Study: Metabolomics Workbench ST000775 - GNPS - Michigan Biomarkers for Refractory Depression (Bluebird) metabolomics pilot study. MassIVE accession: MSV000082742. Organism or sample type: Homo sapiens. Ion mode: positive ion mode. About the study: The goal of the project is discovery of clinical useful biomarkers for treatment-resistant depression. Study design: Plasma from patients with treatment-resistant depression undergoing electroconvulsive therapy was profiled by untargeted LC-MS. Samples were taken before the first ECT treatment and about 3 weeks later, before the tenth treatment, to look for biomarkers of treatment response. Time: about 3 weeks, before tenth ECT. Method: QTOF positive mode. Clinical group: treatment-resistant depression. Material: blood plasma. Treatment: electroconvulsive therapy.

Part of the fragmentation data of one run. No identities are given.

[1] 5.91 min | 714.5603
pico m/z 125.0007, int. 2; pico m/z 184.0730, int. 42; pico m/z 502.4938, int. 3; pico m/z 542.4948, int. 23; pico m/z 543.4938, int. 3; pico m/z 573.4877, int. 19; pico m/z 666.4802, int. 38; pico m/z 667.4854, int. 3; pico m/z 685.5533, int. 2; pico m/z 701.3217, int. 2; pico m/z 703.5775, int. 100; pico m/z 704.5651, int. 2; pico m/z 704.5880, int. 5; pico m/z 712.2068, int. 2

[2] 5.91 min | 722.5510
pico m/z 184.0733, int. 2; pico m/z 280.2647, int. 1; pico m/z 462.7975, int. 1; pico m/z 502.4830, int. 3; pico m/z 502.5068, int. 5; pico m/z 520.5076, int. 7; pico m/z 520.5380, int. 1; pico m/z 652.4488, int. 1; pico m/z 682.4261, int. 1; pico m/z 682.4594, int. 2; pico m/z 693.0103, int. 6; pico m/z 693.5197, int. 1; pico m/z 703.6025, int. 1; pico m/z 722.5477, int. 100

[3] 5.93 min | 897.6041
pico m/z 184.0743, int. 20; pico m/z 703.5740, int. 100; pico m/z 782.5684, int. 1; pico m/z 897.6021, int. 18

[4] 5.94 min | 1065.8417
pico m/z 184.0736, int. 16; pico m/z 542.4971, int. 5; pico m/z 666.4795, int. 9; pico m/z 666.5085, int. 4; pico m/z 701.3239, int. 4; pico m/z 703.5776, int. 100; pico m/z 725.5567, int. 51; pico m/z 726.5667, int. 4; pico m/z 781.5441, int. 3; pico m/z 782.5706, int. 2; pico m/z 1065.8544, int. 17

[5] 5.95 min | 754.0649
pico m/z 184.0745, int. 58; pico m/z 542.4686, int. 5; pico m/z 542.5003, int. 10; pico m/z 599.5031, int. 5; pico m/z 621.4831, int. 13; pico m/z 666.4767, int. 17; pico m/z 666.5039, int. 7; pico m/z 703.5750, int. 58; pico m/z 707.5433, int. 10; pico m/z 725.5566, int. 100; pico m/z 726.5464, int. 6; pico m/z 745.4750, int. 11; pico m/z 745.5057, int. 5; pico m/z 754.0609, int. 9

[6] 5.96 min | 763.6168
pico m/z 184.0746, int. 33; pico m/z 185.0776, int. 9; pico m/z 186.0785, int. 2; pico m/z 504.3315, int. 2; pico m/z 578.5248, int. 4; pico m/z 622.4189, int. 2; pico m/z 622.5010, int. 17; pico m/z 666.4923, int. 2; pico m/z 703.5781, int. 21; pico m/z 704.5781, int. 16; pico m/z 705.5805, int. 100; pico m/z 725.5745, int. 1; pico m/z 734.0573, int. 2; pico m/z 763.6151, int. 15

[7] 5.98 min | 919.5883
pico m/z 219.1760, int. 3; pico m/z 552.3370, int. 6; pico m/z 552.3517, int. 4; pico m/z 627.5472, int. 7; pico m/z 666.4711, int. 11; pico m/z 666.4991, int. 10; pico m/z 725.5089, int. 2; pico m/z 725.5550, int. 100; pico m/z 770.5253, int. 6; pico m/z 798.5042, int. 10; pico m/z 798.5434, int. 4; pico m/z 859.4504, int. 3; pico m/z 859.5546, int. 2; pico m/z 919.5978, int. 28

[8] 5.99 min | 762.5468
pico m/z 184.0740, int. 32; pico m/z 185.0771, int. 6; pico m/z 502.3327, int. 3; pico m/z 503.3342, int. 3; pico m/z 520.5054, int. 2; pico m/z 577.5276, int. 4; pico m/z 599.5102, int. 2; pico m/z 621.4887, int. 15; pico m/z 622.4303, int. 2; pico m/z 682.4504, int. 2; pico m/z 703.4819, int. 2; pico m/z 703.5759, int. 8; pico m/z 704.5786, int. 100; pico m/z 762.5453, int. 88

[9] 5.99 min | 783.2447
pico m/z 86.0979, int. 2; pico m/z 124.9998, int. 5; pico m/z 184.0737, int. 100; pico m/z 185.0763, int. 22; pico m/z 520.3427, int. 2; pico m/z 521.3448, int. 1; pico m/z 781.0580, int. 7

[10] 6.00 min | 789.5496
pico m/z 184.0738, int. 44; pico m/z 185.0788, int. 8; pico m/z 502.3421, int. 5; pico m/z 603.5358, int. 12; pico m/z 604.5408, int. 100; pico m/z 606.5069, int. 5; pico m/z 648.5087, int. 53; pico m/z 729.5070, int. 4; pico m/z 729.5392, int. 10; pico m/z 731.5430, int. 19; pico m/z 731.5754, int. 20; pico m/z 780.5352, int. 6; pico m/z 781.5415, int. 4; pico m/z 782.5701, int. 6

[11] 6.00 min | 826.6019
pico m/z 184.0738, int. 17; pico m/z 768.5511, int. 100; pico m/z 782.5641, int. 3; pico m/z 808.5951, int. 1; pico m/z 826.6007, int. 43

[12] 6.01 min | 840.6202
pico m/z 184.0740, int. 13; pico m/z 780.0638, int. 1; pico m/z 782.5677, int. 100; pico m/z 840.6206, int. 15

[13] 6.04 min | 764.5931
pico m/z 184.0740, int. 27; pico m/z 337.2764, int. 3; pico m/z 579.5463, int. 1; pico m/z 623.5021, int. 43; pico m/z 705.4811, int. 1; pico m/z 706.5376, int. 100

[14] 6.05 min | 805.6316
pico m/z 146.9821, int. 8; pico m/z 184.0731, int. 23; pico m/z 600.5053, int. 18; pico m/z 621.4799, int. 14; pico m/z 622.4880, int. 82; pico m/z 745.4796, int. 9; pico m/z 746.4826, int. 100; pico m/z 747.5664, int. 4; pico m/z 802.9745, int. 4

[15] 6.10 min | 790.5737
pico m/z 184.0742, int. 16; pico m/z 369.3528, int. 15; pico m/z 404.3875, int. 6; pico m/z 732.5556, int. 100

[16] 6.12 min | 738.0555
pico m/z 184.0695, int. 20; pico m/z 184.0755, int. 20; pico m/z 185.0807, int. 25; pico m/z 444.2337, int. 24; pico m/z 476.3125, int. 32; pico m/z 522.5368, int. 49; pico m/z 549.5015, int. 44; pico m/z 555.5059, int. 26; pico m/z 597.4840, int. 100; pico m/z 597.5133, int. 36; pico m/z 679.4995, int. 78; pico m/z 703.6134, int. 39

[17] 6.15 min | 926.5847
pico m/z 184.0727, int. 10; pico m/z 732.5533, int. 100; pico m/z 828.5440, int. 7; pico m/z 926.5807, int. 26

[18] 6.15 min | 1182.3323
pico m/z 184.0752, int. 19; pico m/z 727.5772, int. 23; pico m/z 728.5556, int. 16; pico m/z 729.5936, int. 62; pico m/z 729.6136, int. 15; pico m/z 751.5744, int. 88; pico m/z 752.5739, int. 27; pico m/z 752.6018, int. 26; pico m/z 806.5646, int. 22; pico m/z 806.5874, int. 30; pico m/z 807.5800, int. 29; pico m/z 828.5596, int. 85; pico m/z 829.5552, int. 42; pico m/z 1182.3420, int. 100

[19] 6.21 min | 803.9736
pico m/z 124.9986, int. 1; pico m/z 184.0744, int. 64; pico m/z 185.0768, int. 6; pico m/z 186.0752, int. 1; pico m/z 599.5026, int. 1; pico m/z 621.4855, int. 11; pico m/z 745.4717, int. 9; pico m/z 758.5721, int. 3; pico m/z 782.5654, int. 85; pico m/z 783.5707, int. 100; pico m/z 784.5759, int. 28

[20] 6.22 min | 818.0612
pico m/z 184.0743, int. 40; pico m/z 185.0769, int. 5; pico m/z 645.4880, int. 8; pico m/z 758.5594, int. 4; pico m/z 759.5720, int. 100; pico m/z 760.5704, int. 17; pico m/z 769.4838, int. 9; pico m/z 770.4908, int. 5; pico m/z 805.5786, int. 4; pico m/z 806.5686, int. 42; pico m/z 807.5768, int. 36; pico m/z 808.5798, int. 4; pico m/z 809.5764, int. 4; pico m/z 818.0587, int. 8

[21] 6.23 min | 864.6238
pico m/z 184.0739, int. 12; pico m/z 806.5682, int. 100; pico m/z 864.6221, int. 15

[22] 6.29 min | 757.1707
pico m/z 86.0992, int. 3; pico m/z 125.0035, int. 4; pico m/z 184.0738, int. 100; pico m/z 185.0782, int. 10; pico m/z 185.0899, int. 2; pico m/z 575.5101, int. 5

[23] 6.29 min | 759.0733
pico m/z 86.0978, int. 5; pico m/z 125.0002, int. 11; pico m/z 166.0632, int. 2; pico m/z 184.0737, int. 100; pico m/z 184.8507, int. 3; pico m/z 184.8669, int. 1; pico m/z 184.9636, int. 5; pico m/z 185.0755, int. 12; pico m/z 478.3295, int. 2; pico m/z 496.3412, int. 4; pico m/z 502.3298, int. 2; pico m/z 575.5031, int. 2; pico m/z 756.1425, int. 6; pico m/z 757.1391, int. 4

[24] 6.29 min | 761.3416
pico m/z 86.0978, int. 2; pico m/z 124.9998, int. 4; pico m/z 184.0737, int. 100; pico m/z 185.0768, int. 45; pico m/z 186.0780, int. 31; pico m/z 187.0808, int. 5; pico m/z 759.1433, int. 7

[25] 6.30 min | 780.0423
pico m/z 146.9803, int. 1; pico m/z 184.0738, int. 47; pico m/z 185.0770, int. 6; pico m/z 186.0787, int. 1; pico m/z 575.5051, int. 3; pico m/z 597.4859, int. 12; pico m/z 721.4828, int. 14; pico m/z 758.5695, int. 72; pico m/z 759.5735, int. 100; pico m/z 760.5757, int. 48

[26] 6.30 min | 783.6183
pico m/z 86.0977, int. 3; pico m/z 125.0000, int. 8; pico m/z 166.0633, int. 1; pico m/z 184.0738, int. 100; pico m/z 184.9631, int. 4; pico m/z 185.0763, int. 38; pico m/z 496.3383, int. 3; pico m/z 497.3409, int. 3; pico m/z 527.3317, int. 1; pico m/z 600.5060, int. 1; pico m/z 781.0642, int. 14

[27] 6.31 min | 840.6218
pico m/z 184.0733, int. 13; pico m/z 780.5464, int. 1; pico m/z 782.5717, int. 100; pico m/z 840.6207, int. 18

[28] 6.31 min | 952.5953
pico m/z 184.0737, int. 10; pico m/z 758.5692, int. 100; pico m/z 952.6002, int. 22

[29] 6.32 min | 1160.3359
pico m/z 184.0730, int. 8; pico m/z 721.4681, int. 5; pico m/z 758.5709, int. 79; pico m/z 759.5632, int. 11; pico m/z 759.6147, int. 6; pico m/z 770.5733, int. 5; pico m/z 780.5543, int. 100; pico m/z 781.5338, int. 7; pico m/z 781.5654, int. 7; pico m/z 782.5737, int. 32; pico m/z 804.5403, int. 23; pico m/z 804.5674, int. 24; pico m/z 805.5667, int. 5; pico m/z 1160.3286, int. 28

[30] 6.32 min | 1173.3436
pico m/z 184.0737, int. 18; pico m/z 758.5676, int. 100; pico m/z 759.5712, int. 21; pico m/z 780.5455, int. 92; pico m/z 781.5562, int. 15; pico m/z 782.5667, int. 72; pico m/z 783.5731, int. 21; pico m/z 804.5560, int. 22; pico m/z 805.5640, int. 19; pico m/z 806.5828, int. 19; pico m/z 808.5673, int. 15; pico m/z 808.5981, int. 20; pico m/z 830.5666, int. 47; pico m/z 1173.3523, int. 35
